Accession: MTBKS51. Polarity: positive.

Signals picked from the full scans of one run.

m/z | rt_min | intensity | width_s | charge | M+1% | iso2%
351.104 | 5.75 | 6.6e1 | 5 | 1 | 25 | -
309.221 | 5.75 | 5.1e1 | 8 | - | - | -
747.295 | 5.75 | 3.5e1 | 2 | - | - | -
617.129 | 5.76 | 4.9e1 | 4 | - | - | -
615.150 | 5.76 | 4.6e1 | 6 | - | - | -
646.074 | 5.76 | 4.4e1 | 2 | - | - | -
457.196 | 5.76 | 3.6e1 | 4 | - | - | -
111.982 | 5.78 | 3.5e1 | 12 | - | - | -
112.016 | 5.78 | 3.8e1 | 26 | - | - | -
182.973 | 5.78 | 3.5e1 | 4 | - | - | -
141.961 | 5.79 | 9.2e1 | 57 | - | - | -
154.989 | 5.83 | 4.7e1 | 7 | - | - | -
335.057 | 5.83 | 4.8e1 | 5 | - | - | -
317.048 | 5.83 | 3.4e1 | 5 | - | - | -
158.004 | 5.85 | 1.1e2 | 356 | - | - | -
182.976 | 5.85 | 4.0e1 | 4 | - | - | -
238.114 | 5.89 | 6.1e1 | 4 | - | - | -
202.126 | 5.89 | 1.2e2 | 6 | - | - | -
154.992 | 5.89 | 3.9e1 | 5 | - | - | -
532.030 | 5.90 | 1.4e2 | 5 | 1 | 29 | 56
138.128 | 5.90 | 1.0e2 | 5 | - | - | -
252.108 | 5.90 | 9.6e1 | 7 | - | - | -
453.071 | 5.90 | 4.6e1 | 5 | - | - | -
422.118 | 5.91 | 8.0e1 | 5 | - | - | -
434.065 | 5.91 | 4.1e1 | 5 | 1 | 45 | -
474.150 | 5.91 | 4.1e1 | 5 | - | - | -
452.073 | 5.92 | 7.4e1 | 6 | - | - | -
238.110 | 5.92 | 5.7e1 | 4 | - | - | -
536.030 | 5.92 | 3.5e1 | 3 | - | - | -
218.104 | 5.93 | 7.7e1 | 6 | - | - | -
154.988 | 5.97 | 4.9e1 | 5 | - | - | -
325.104 | 6.00 | 1.1e2 | 6 | - | - | -
575.167 | 6.00 | 5.8e1 | 10 | 1 | 54 | -
355.112 | 6.00 | 6.2e1 | 4 | - | - | -
337.105 | 6.03 | 3.9e1 | 2 | - | - | -
111.984 | 6.04 | 3.7e1 | 5 | - | - | -
154.988 | 6.11 | 5.8e1 | 6 | - | - | -
543.196 | 6.15 | 9.9e1 | 6 | - | - | -
111.985 | 6.21 | 3.9e1 | 13 | - | - | -
159.966 | 6.24 | 3.6e1 | 6 | - | - | -
156.974 | 6.27 | 3.6e1 | 10 | - | - | -
544.200 | 6.27 | 5.5e1 | 8 | - | - | -
154.991 | 6.27 | 5.0e1 | 8 | - | - | -
677.259 | 6.30 | 4.5e1 | 6 | 1 | 44 | -
596.110 | 6.33 | 5.1e1 | 7 | - | - | -
597.111 | 6.33 | 3.9e1 | 5 | - | - | -
191.144 | 6.34 | 3.9e1 | 5 | 1 | 15 | -
525.187 | 6.36 | 8.0e1 | 7 | 1 | 38 | -
102.015 | 6.36 | 5.8e1 | 73 | - | - | -
154.989 | 6.43 | 6.0e1 | 17 | - | - | -
559.190 | 6.45 | 3.5e1 | 8 | - | - | -
111.986 | 6.46 | 4.0e1 | 8 | - | - | -
112.017 | 6.50 | 5.0e1 | 42 | - | - | -
111.984 | 6.60 | 4.5e1 | 29 | - | - | -
490.068 | 6.67 | 3.8e1 | 5 | - | - | -
335.061 | 6.68 | 3.5e1 | 6 | - | - | -
454.183 | 6.69 | 4.4e1 | 6 | - | - | -
317.049 | 6.69 | 3.4e1 | 5 | - | - | -
182.976 | 6.78 | 4.2e1 | 9 | - | - | -
154.993 | 6.80 | 5.1e1 | 13 | - | - | -
159.966 | 6.91 | 3.5e1 | 33 | - | - | -
154.993 | 6.97 | 5.8e1 | 13 | - | - | -
102.014 | 6.98 | 6.0e1 | 22 | - | - | -
171.994 | 7.04 | 3.9e1 | 29 | - | - | -
130.009 | 7.19 | 8.4e1 | 275 | - | - | -
163.039 | 7.20 | 3.6e1 | 8 | - | - | -
130.968 | 7.29 | 1.2e2 | 298 | - | - | -
226.181 | 7.30 | 7.4e1 | 9 | 1 | 22 | -
156.972 | 7.30 | 3.9e1 | 18 | - | - | -
102.015 | 7.37 | 5.2e1 | 9 | - | - | -
186.958 | 7.38 | 1.1e2 | 61 | - | - | -
128.953 | 7.54 | 1.1e2 | 194 | - | - | -
182.979 | 7.56 | 3.8e1 | 6 | - | - | -
169.978 | 7.56 | 3.5e1 | 5 | - | - | -
141.961 | 7.57 | 8.8e1 | 100 | 1 | 13 | 22
154.991 | 7.57 | 6.2e1 | 43 | - | - | -
169.982 | 7.63 | 3.5e1 | 10 | - | - | -
171.995 | 7.68 | 3.5e1 | 5 | - | - | -
169.978 | 7.69 | 3.9e1 | 17 | - | - | -
159.965 | 7.71 | 3.6e1 | 4 | - | - | -
102.015 | 7.77 | 4.6e1 | 18 | - | - | -
186.958 | 7.80 | 1.1e2 | 15 | - | - | -
482.208 | 7.86 | 8.4e1 | 5 | - | - | -
518.092 | 7.86 | 5.1e1 | 3 | - | - | -
102.013 | 7.89 | 4.3e1 | 15 | - | - | -
182.977 | 7.89 | 4.1e1 | 6 | - | - | -
156.974 | 7.89 | 3.6e1 | 4 | - | - | -
111.984 | 7.93 | 4.6e1 | 53 | - | - | -
111.986 | 7.94 | 3.8e1 | 5 | - | - | -
154.990 | 7.97 | 5.8e1 | 11 | - | - | -
518.100 | 7.98 | 1.0e2 | 10 | - | - | -
482.216 | 7.99 | 1.3e2 | 11 | 1 | 22 | -
317.050 | 7.99 | 6.8e1 | 12 | 1 | 13 | -
519.102 | 7.99 | 6.6e1 | 11 | 1 | 31 | -
447.178 | 7.99 | 4.6e1 | 7 | - | - | -
335.057 | 8.00 | 6.5e1 | 11 | - | - | -
154.991 | 8.14 | 5.2e1 | 10 | - | - | -
228.196 | 8.23 | 8.6e1 | 17 | - | - | -
159.968 | 8.23 | 3.7e1 | 17 | - | - | -
141.962 | 8.29 | 7.8e1 | 16 | - | - | -
143.041 | 8.32 | 3.5e1 | 33 | - | - | -
154.989 | 8.35 | 5.5e1 | 12 | - | - | -
223.064 | 8.39 | 3.5e1 | 6 | - | - | -
141.960 | 8.48 | 8.0e1 | 18 | - | - | -
154.992 | 8.55 | 5.0e1 | 11 | - | - | -
102.015 | 8.59 | 5.1e1 | 21 | - | - | -
113.965 | 8.60 | 1.2e2 | 181 | - | - | -
182.980 | 8.60 | 4.2e1 | 13 | - | - | -
186.959 | 8.61 | 1.2e2 | 78 | - | - | -
169.981 | 8.69 | 3.6e1 | 24 | - | - | -
182.975 | 8.71 | 4.4e1 | 5 | - | - | -
159.969 | 8.71 | 3.5e1 | 13 | - | - | -
182.984 | 8.81 | 4.3e1 | 3 | - | - | -
141.962 | 8.82 | 8.4e1 | 39 | - | - | -
182.980 | 8.85 | 3.9e1 | 5 | - | - | -
159.968 | 8.86 | 3.5e1 | 16 | - | - | -
102.014 | 8.90 | 5.0e1 | 21 | - | - | -
182.985 | 8.91 | 3.8e1 | 4 | - | - | -
111.983 | 8.92 | 4.0e1 | 7 | - | - | -
366.038 | 8.95 | 4.1e1 | 9 | - | - | -
147.065 | 8.95 | 3.9e1 | 8 | - | - | -
489.224 | 8.95 | 7.0e1 | 3 | - | - | -
488.255 | 8.95 | 6.9e1 | 7 | - | - | -
827.242 | 8.95 | 5.1e1 | 4 | - | - | -
425.127 | 8.96 | 8.2e1 | 6 | 1 | 37 | -
487.090 | 8.96 | 7.8e1 | 10 | - | - | -
489.099 | 8.96 | 3.7e1 | 4 | - | - | -
486.090 | 8.97 | 1.2e2 | 5 | - | - | -
425.131 | 8.97 | 8.2e1 | 24 | 1 | 32 | -
281.102 | 8.97 | 8.2e1 | 8 | - | - | -
826.247 | 8.97 | 6.0e1 | 5 | - | - | -
455.206 | 8.97 | 3.9e1 | 11 | - | - | -
369.167 | 8.98 | 6.9e1 | 6 | - | - | -
432.232 | 8.99 | 1.4e2 | 15 | - | - | -
409.159 | 8.99 | 9.2e1 | 16 | - | - | -
486.086 | 9.02 | 8.5e1 | 4 | - | - | -
433.236 | 9.02 | 4.8e1 | 11 | 1 | 19 | -
405.206 | 9.08 | 6.8e1 | 10 | - | - | -
281.099 | 9.08 | 4.8e1 | 7 | - | - | -
475.248 | 9.08 | 3.9e1 | 6 | - | - | -
112.017 | 9.14 | 7.6e1 | 87 | - | - | -
154.991 | 9.14 | 4.9e1 | 13 | - | - | -
432.229 | 9.17 | 1.0e2 | 13 | - | - | -
488.251 | 9.21 | 3.7e1 | 3 | - | - | -
281.101 | 9.23 | 4.3e1 | 8 | - | - | -
409.152 | 9.26 | 7.5e1 | 8 | - | - | -
389.179 | 9.30 | 6.4e1 | 9 | - | - | -
790.360 | 9.30 | 4.9e1 | 5 | 1 | 56 | -
154.988 | 9.32 | 5.9e1 | 13 | - | - | -
466.221 | 9.33 | 5.4e1 | 3 | - | - | -
419.217 | 9.34 | 6.9e1 | 7 | - | - | -
242.285 | 9.35 | 7.5e1 | 20 | - | - | -
169.979 | 9.37 | 3.9e1 | 17 | - | - | -
141.962 | 9.43 | 7.2e1 | 28 | - | - | -
154.991 | 9.44 | 5.6e1 | 28 | - | - | -
111.984 | 9.48 | 4.1e1 | 13 | - | - | -
128.953 | 9.50 | 9.2e1 | 133 | - | - | -
186.959 | 9.53 | 1.1e2 | 52 | - | - | -
184.987 | 9.64 | 3.5e1 | 12 | - | - | -
182.975 | 9.65 | 4.6e1 | 5 | - | - | -
139.989 | 9.66 | 3.8e1 | 30 | - | - | -
111.986 | 9.68 | 4.0e1 | 19 | - | - | -
184.985 | 9.78 | 4.1e1 | 5 | - | - | -
154.994 | 9.83 | 4.9e1 | 5 | - | - | -
182.978 | 9.89 | 4.8e1 | 4 | - | - | -
149.956 | 9.89 | 3.8e1 | 9 | - | - | -
111.987 | 9.91 | 4.0e1 | 15 | - | - | -
130.010 | 10.00 | 7.5e1 | 86 | - | - | -
154.988 | 10.00 | 4.5e1 | 12 | - | - | -
186.959 | 10.01 | 1.1e2 | 61 | - | - | -
337.235 | 10.04 | 3.6e1 | 5 | - | - | -
139.989 | 10.05 | 3.9e1 | 14 | - | - | -
346.292 | 10.06 | 1.0e2 | 19 | - | - | -
141.961 | 10.06 | 7.4e1 | 44 | - | - | -
154.992 | 10.09 | 6.5e1 | 13 | - | - | -
182.982 | 10.09 | 4.1e1 | 6 | - | - | -
337.229 | 10.09 | 3.8e1 | 7 | - | - | -
184.985 | 10.10 | 4.9e1 | 12 | - | - | -
135.118 | 10.11 | 5.7e1 | 26 | - | - | -
149.955 | 10.15 | 3.6e1 | 9 | - | - | -
341.269 | 10.16 | 4.6e1 | 3 | - | - | -
191.181 | 10.18 | 5.1e1 | 19 | - | - | -
390.317 | 10.19 | 9.9e1 | 28 | - | - | -
376.302 | 10.19 | 6.3e1 | 18 | - | - | -
128.951 | 10.19 | 5.8e1 | 6 | - | - | -
381.257 | 10.19 | 5.3e1 | 13 | - | - | -
184.985 | 10.21 | 3.9e1 | 8 | - | - | -
154.987 | 10.21 | 4.5e1 | 4 | - | - | -
182.978 | 10.24 | 5.1e1 | 5 | - | - | -
139.988 | 10.28 | 4.1e1 | 4 | - | - | -
111.521 | 10.32 | 3.8e1 | 20 | - | - | -
376.297 | 10.38 | 4.7e1 | 6 | - | - | -
154.992 | 10.38 | 4.7e1 | 6 | - | - | -
354.284 | 10.40 | 4.6e1 | 5 | - | - | -
354.279 | 10.43 | 4.1e1 | 22 | - | - | -
381.257 | 10.44 | 3.7e1 | 3 | - | - | -
376.302 | 10.47 | 4.4e1 | 5 | - | - | -
139.990 | 10.48 | 5.5e1 | 13 | - | - | -
354.284 | 10.52 | 3.7e1 | 4 | - | - | -
381.259 | 10.53 | 3.6e1 | 5 | - | - | -
154.990 | 10.54 | 4.9e1 | 5 | - | - | -
154.994 | 10.60 | 3.8e1 | 3 | - | - | -
102.015 | 10.60 | 3.6e1 | 25 | - | - | -
141.962 | 10.64 | 8.9e1 | 16 | - | - | -
128.953 | 10.66 | 6.5e1 | 19 | - | - | -
184.990 | 10.67 | 4.1e1 | 4 | - | - | -
115.965 | 10.69 | 4.3e1 | 6 | - | - | -
115.968 | 10.72 | 3.8e1 | 8 | - | - | -
354.283 | 10.72 | 3.7e1 | 5 | - | - | -
354.278 | 10.78 | 4.5e1 | 4 | - | - | -
154.988 | 10.92 | 4.5e1 | 5 | - | - | -
128.955 | 10.98 | 6.3e1 | 7 | - | - | -
141.963 | 11.00 | 7.2e1 | 21 | - | - | -
186.962 | 11.03 | 8.8e1 | 19 | - | - | -
154.994 | 11.03 | 4.0e1 | 6 | - | - | -
130.968 | 11.04 | 5.7e1 | 22 | - | - | -
186.959 | 11.07 | 7.7e1 | 4 | - | - | -
139.990 | 11.13 | 4.9e1 | 43 | - | - | -
128.953 | 11.14 | 5.3e1 | 57 | - | - | -
154.990 | 11.17 | 3.9e1 | 17 | - | - | -
184.986 | 11.17 | 3.8e1 | 5 | - | - | -
182.976 | 11.18 | 5.8e1 | 7 | - | - | -
186.958 | 11.25 | 7.8e1 | 6 | - | - | -
158.005 | 11.29 | 9.9e1 | 25 | - | - | -
130.968 | 11.30 | 4.6e1 | 16 | - | - | -
141.961 | 11.31 | 7.0e1 | 22 | - | - | -
139.991 | 11.37 | 4.8e1 | 21 | - | - | -
186.963 | 11.40 | 8.5e1 | 13 | - | - | -
182.974 | 11.46 | 5.7e1 | 7 | - | - | -
186.959 | 11.51 | 8.4e1 | 13 | - | - | -
141.964 | 11.52 | 6.4e1 | 12 | - | - | -
335.275 | 11.55 | 4.8e1 | 12 | - | - | -
101.072 | 11.61 | 3.9e1 | 16 | - | - | -
149.954 | 11.61 | 3.5e1 | 25 | - | - | -
154.994 | 11.62 | 3.5e1 | 8 | - | - | -
130.968 | 11.65 | 5.3e1 | 33 | - | - | -
139.991 | 11.67 | 4.5e1 | 3 | - | - | -
335.272 | 11.67 | 4.0e1 | 6 | - | - | -
186.963 | 11.71 | 7.5e1 | 6 | - | - | -
141.960 | 11.71 | 5.5e1 | 3 | - | - | -
102.020 | 11.72 | 3.7e1 | 6 | - | - | -
528.402 | 11.77 | 6.8e1 | 4 | - | - | -
139.988 | 11.78 | 6.6e1 | 6 | - | - | -
143.963 | 11.79 | 3.4e1 | 10 | - | - | -
454.370 | 11.83 | 4.2e1 | 4 | - | - | -
130.010 | 11.84 | 6.0e1 | 34 | - | - | -
616.456 | 11.84 | 4.6e1 | 5 | - | - | -
396.334 | 11.85 | 4.3e1 | 4 | 1 | 36 | -
182.973 | 11.86 | 5.0e1 | 6 | - | - | -
335.273 | 11.87 | 5.7e1 | 2 | - | - | -
366.312 | 11.87 | 4.8e1 | 5 | - | - | -
616.447 | 11.87 | 4.5e1 | 11 | - | - | -
484.375 | 11.90 | 1.1e2 | 9 | 1 | 31 | -
379.297 | 11.90 | 4.7e1 | 7 | - | - | -
149.955 | 11.90 | 4.2e1 | 20 | - | - | -
498.389 | 11.91 | 4.8e1 | 9 | - | - | -
158.004 | 11.91 | 9.7e1 | 32 | - | - | -
366.318 | 11.92 | 5.3e1 | 3 | - | - | -
542.416 | 11.92 | 4.1e1 | 4 | - | - | -
586.434 | 11.93 | 3.5e1 | 9 | - | - | -
440.350 | 11.94 | 1.0e2 | 9 | - | - | -
410.340 | 11.94 | 5.7e1 | 9 | - | - | -
572.424 | 11.95 | 8.3e1 | 13 | - | - | -
115.967 | 11.96 | 3.5e1 | 27 | - | - | -
423.323 | 11.97 | 3.7e1 | 4 | - | - | -
380.317 | 11.99 | 4.1e1 | 3 | 1 | 30 | -
182.982 | 12.01 | 4.0e1 | 5 | - | - | -
113.967 | 12.05 | 5.6e1 | 6 | - | - | -
186.965 | 12.06 | 6.8e1 | 17 | - | - | -
498.396 | 12.07 | 7.1e1 | 6 | - | - | -
529.402 | 12.07 | 4.5e1 | 14 | - | - | -
467.356 | 12.07 | 4.4e1 | 6 | - | - | -
291.249 | 12.07 | 3.8e1 | 8 | - | - | -
660.474 | 12.07 | 3.7e1 | 9 | - | - | -
141.961 | 12.08 | 5.6e1 | 7 | - | - | -
616.446 | 12.08 | 6.3e1 | 9 | - | - | -
529.409 | 12.10 | 4.1e1 | 23 | - | - | -
573.433 | 12.11 | 3.8e1 | 7 | - | - | -
445.309 | 12.13 | 4.3e1 | 18 | - | - | -
115.967 | 12.13 | 3.5e1 | 10 | - | - | -
616.453 | 12.13 | 5.6e1 | 5 | - | - | -
154.989 | 12.13 | 3.6e1 | 8 | - | - | -
184.987 | 12.14 | 7.1e1 | 45 | - | - | -
424.346 | 12.14 | 3.8e1 | 4 | - | - | -
572.427 | 12.15 | 1.0e2 | 14 | 1 | 37 | -
454.369 | 12.17 | 8.6e1 | 11 | - | - | -
379.303 | 12.17 | 6.9e1 | 20 | - | - | -
528.401 | 12.18 | 1.4e2 | 26 | - | - | -
130.010 | 12.19 | 5.6e1 | 22 | - | - | -
441.353 | 12.19 | 4.8e1 | 10 | - | - | -
423.324 | 12.19 | 4.7e1 | 14 | - | - | -
586.436 | 12.19 | 3.5e1 | 10 | - | - | -
498.389 | 12.19 | 6.8e1 | 12 | - | - | -
186.959 | 12.19 | 6.3e1 | 4 | - | - | -
423.330 | 12.19 | 5.8e1 | 11 | - | - | -
396.329 | 12.20 | 8.3e1 | 30 | - | - | -
366.317 | 12.20 | 7.6e1 | 13 | - | - | -
139.988 | 12.20 | 5.5e1 | 7 | - | - | -
335.277 | 12.21 | 8.0e1 | 26 | - | - | -
440.352 | 12.22 | 1.5e2 | 21 | - | - | -
158.006 | 12.22 | 8.6e1 | 15 | - | - | -
410.343 | 12.23 | 9.4e1 | 22 | 1 | 30 | -
379.299 | 12.24 | 7.1e1 | 3 | - | - | -
380.322 | 12.24 | 4.2e1 | 7 | - | - | -
424.351 | 12.24 | 3.9e1 | 10 | - | - | -
572.434 | 12.25 | 5.5e1 | 5 | - | - | -
401.286 | 12.26 | 3.7e1 | 3 | - | - | -
101.072 | 12.29 | 4.2e1 | 41 | - | - | -
143.962 | 12.29 | 3.6e1 | 7 | - | - | -
141.963 | 12.32 | 7.3e1 | 6 | - | - | -
379.299 | 12.34 | 4.5e1 | 3 | - | - | -
454.369 | 12.35 | 6.2e1 | 3 | - | - | -
335.274 | 12.35 | 4.6e1 | 17 | - | - | -
498.392 | 12.36 | 4.0e1 | 7 | - | - | -
572.428 | 12.38 | 4.6e1 | 12 | - | - | -
182.968 | 12.39 | 6.4e1 | 7 | - | - | -
512.409 | 12.39 | 4.2e1 | 5 | - | - | -
149.955 | 12.41 | 4.1e1 | 22 | - | - | -
600.455 | 12.41 | 3.6e1 | 8 | - | - | -
380.327 | 12.41 | 3.6e1 | 3 | - | - | -
113.966 | 12.42 | 6.0e1 | 68 | - | - | -
154.968 | 12.42 | 3.5e1 | 9 | - | - | -
600.446 | 12.45 | 3.8e1 | 5 | - | - | -
556.433 | 12.45 | 3.7e1 | 11 | - | - | -
158.004 | 12.48 | 7.6e1 | 46 | - | - | -
440.348 | 12.49 | 6.2e1 | 9 | - | - | -
454.371 | 12.49 | 4.7e1 | 6 | 1 | 39 | -
498.398 | 12.49 | 3.6e1 | 5 | - | - | -
186.964 | 12.51 | 7.1e1 | 13 | - | - | -
454.364 | 12.52 | 4.5e1 | 10 | - | - | -
130.009 | 12.52 | 4.6e1 | 18 | - | - | -
556.426 | 12.53 | 4.5e1 | 7 | - | - | -
528.396 | 12.57 | 5.0e1 | 3 | - | - | -
440.353 | 12.58 | 6.9e1 | 9 | - | - | -
141.962 | 12.61 | 5.7e1 | 10 | - | - | -
468.375 | 12.63 | 4.9e1 | 5 | - | - | -
158.964 | 12.64 | 9.0e1 | 31 | - | - | -
380.320 | 12.64 | 3.6e1 | 13 | - | - | -
484.373 | 12.65 | 6.0e1 | 5 | - | - | -
528.401 | 12.65 | 5.0e1 | 16 | - | - | -
512.405 | 12.66 | 6.6e1 | 23 | - | - | -
498.396 | 12.66 | 3.9e1 | 8 | - | - | -
556.426 | 12.67 | 5.1e1 | 4 | - | - | -
149.025 | 12.69 | 1.4e2 | 25 | 1 | 13 | -
186.969 | 12.69 | 7.3e1 | 4 | - | - | -
205.088 | 12.69 | 4.2e1 | 8 | - | - | -
424.349 | 12.72 | 4.6e1 | 11 | - | - | -
556.435 | 12.72 | 4.2e1 | 4 | - | - | -
572.428 | 12.73 | 4.2e1 | 24 | 1 | 44 | -
141.961 | 12.73 | 5.8e1 | 7 | - | - | -
366.317 | 12.73 | 3.7e1 | 9 | - | - | -
600.453 | 12.73 | 3.6e1 | 12 | - | - | -
440.350 | 12.74 | 6.2e1 | 22 | - | - | -
484.381 | 12.76 | 6.0e1 | 8 | - | - | -
600.448 | 12.77 | 3.5e1 | 5 | - | - | -
140.997 | 12.78 | 4.7e1 | 3 | - | - | -
468.380 | 12.79 | 5.5e1 | 20 | - | - | -
141.984 | 12.79 | 4.2e1 | 12 | - | - | -
424.354 | 12.80 | 4.1e1 | 8 | - | - | -
410.347 | 12.82 | 4.6e1 | 7 | - | - | -
498.389 | 12.83 | 3.5e1 | 6 | - | - | -
512.412 | 12.84 | 4.7e1 | 6 | - | - | -
182.970 | 12.84 | 7.0e1 | 4 | - | - | -
454.368 | 12.84 | 3.8e1 | 5 | - | - | -
140.996 | 12.86 | 5.0e1 | 4 | - | - | -
366.315 | 12.87 | 4.1e1 | 6 | - | - | -
130.010 | 12.87 | 3.8e1 | 50 | - | - | -
115.965 | 12.87 | 3.7e1 | 4 | - | - | -
186.971 | 12.90 | 6.2e1 | 3 | - | - | -
512.397 | 12.91 | 4.5e1 | 6 | - | - | -
112.520 | 12.91 | 3.7e1 | 7 | - | - | -
556.426 | 12.92 | 5.1e1 | 17 | - | - | -
140.998 | 12.92 | 3.8e1 | 3 | - | - | -
484.377 | 12.93 | 5.9e1 | 21 | - | - | -
182.968 | 12.95 | 7.6e1 | 9 | - | - | -
141.959 | 12.95 | 5.0e1 | 13 | - | - | -
182.965 | 12.96 | 7.6e1 | 3 | - | - | -
141.985 | 12.97 | 4.2e1 | 4 | - | - | -
335.276 | 12.98 | 3.6e1 | 14 | - | - | -
512.406 | 12.99 | 5.4e1 | 6 | - | - | -
498.391 | 12.99 | 4.0e1 | 28 | - | - | -
154.969 | 12.99 | 3.5e1 | 5 | - | - | -
149.956 | 13.00 | 4.3e1 | 19 | - | - | -
366.324 | 13.01 | 4.2e1 | 3 | - | - | -
528.403 | 13.03 | 5.4e1 | 12 | - | - | -
454.363 | 13.03 | 4.7e1 | 24 | 1 | 35 | -
556.423 | 13.04 | 4.3e1 | 5 | - | - | -
141.991 | 13.04 | 3.7e1 | 4 | - | - | -
410.345 | 13.06 | 5.2e1 | 9 | - | - | -
165.985 | 13.06 | 3.6e1 | 15 | - | - | -
440.353 | 13.06 | 6.4e1 | 6 | - | - | -
512.392 | 13.07 | 5.4e1 | 5 | - | - | -
154.980 | 13.07 | 5.4e1 | 4 | - | - | -
186.981 | 13.08 | 5.1e1 | 6 | - | - | -
572.425 | 13.08 | 3.6e1 | 10 | - | - | -
570.447 | 13.09 | 4.6e1 | 12 | - | - | -
366.315 | 13.09 | 4.1e1 | 3 | - | - | -
113.016 | 13.12 | 3.7e1 | 60 | - | - | -
154.973 | 13.14 | 5.0e1 | 9 | - | - | -
396.331 | 13.15 | 3.8e1 | 4 | - | - | -
